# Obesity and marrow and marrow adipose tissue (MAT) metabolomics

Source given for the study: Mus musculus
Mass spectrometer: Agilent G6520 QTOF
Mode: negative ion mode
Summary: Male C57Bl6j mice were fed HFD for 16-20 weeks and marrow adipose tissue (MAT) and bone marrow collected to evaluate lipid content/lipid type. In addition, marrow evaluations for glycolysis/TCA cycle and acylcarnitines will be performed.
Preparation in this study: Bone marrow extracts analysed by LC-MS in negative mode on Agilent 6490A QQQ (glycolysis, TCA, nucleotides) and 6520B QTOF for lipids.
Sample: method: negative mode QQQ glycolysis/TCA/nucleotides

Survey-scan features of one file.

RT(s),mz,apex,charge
262,209.071,1.3e3,-
262,503.267,1.2e3,-
262,212.931,9.7e2,-
262,475.240,9.2e2,-
262,243.116,8.6e2,-
262,529.282,8.3e2,-
264,207.015,1.4e3,-
264,250.041,1.3e3,-
264,119.023,1.3e3,-
264,177.043,1.2e3,-
264,517.279,9.1e2,-
265,259.120,1.5e3,-
265,211.934,1.0e3,-
265,149.029,8.8e2,-
265,268.905,8.5e2,-
266,419.208,1.6e3,1
266,241.108,1.1e3,-
266,253.220,1.0e3,-
267,479.234,9.7e2,-
267,180.994,9.6e2,-
267,365.035,8.1e2,-
268,327.020,1.7e3,-
269,503.272,1.4e3,-
269,243.123,1.3e3,-
270,275.120,1.5e3,-
270,445.226,1.0e3,-
271,110.979,2.1e3,-
271,330.980,1.3e3,-
271,509.261,1.1e3,-
271,290.909,9.2e2,-
271,269.250,8.7e2,-
272,515.283,9.3e2,-
272,463.243,9.1e2,-
272,287.129,9.1e2,-
273,421.219,1.8e3,-
273,317.123,1.1e3,-
273,297.032,9.6e2,-
273,367.119,8.1e2,-
274,276.052,1.5e3,-
274,347.165,1.5e3,-
274,241.113,1.1e3,-
274,326.023,9.0e2,-
274,391.183,8.9e2,-
275,330.976,1.2e3,-
275,288.071,1.2e3,-
276,119.021,1.3e3,-
276,377.182,1.3e3,-
276,332.920,1.1e3,-
277,487.282,1.7e3,-
277,489.271,1.3e3,-
277,180.990,1.2e3,-
277,135.033,8.8e2,-
277,449.214,8.4e2,-
277,291.110,8.1e2,-
278,463.235,8.7e2,-
279,461.254,1.1e3,-
279,301.132,9.7e2,-
279,171.104,9.6e2,-
279,475.242,8.6e2,-
280,173.083,1.2e3,-
280,388.139,1.1e3,-
280,329.157,1.0e3,-
280,372.138,9.1e2,-
280,379.167,8.3e2,-
281,275.115,1.8e3,-
282,327.025,1.9e3,-
282,316.065,1.5e3,-
282,489.277,1.4e3,-
282,305.128,1.3e3,-
282,326.026,1.0e3,-
282,486.253,9.3e2,-
282,227.120,9.0e2,-
283,243.126,1.5e3,-
283,128.031,1.0e3,-
283,347.175,9.4e2,-
283,363.178,8.4e2,-
284,517.276,9.1e2,-
284,195.036,8.8e2,-
284,493.257,8.5e2,-
286,281.252,1.3e3,-
287,263.063,1.5e3,-
287,375.177,1.5e3,-
287,305.124,1.2e3,-
288,276.052,1.4e3,-
288,301.137,1.2e3,-
288,329.163,1.0e3,-
288,583.309,8.0e2,-
289,325.186,1.2e3,-
289,347.095,1.1e3,-
289,268.904,1.1e3,-
290,177.041,1.6e3,-
290,329.096,1.5e3,-
290,415.181,8.4e2,-
293,433.204,9.8e2,-
293,61.990,8.7e2,-
293,327.072,8.2e2,-
294,129.093,1.6e3,-
294,375.172,1.3e3,-
294,503.271,9.1e2,-
294,276.934,8.5e2,-
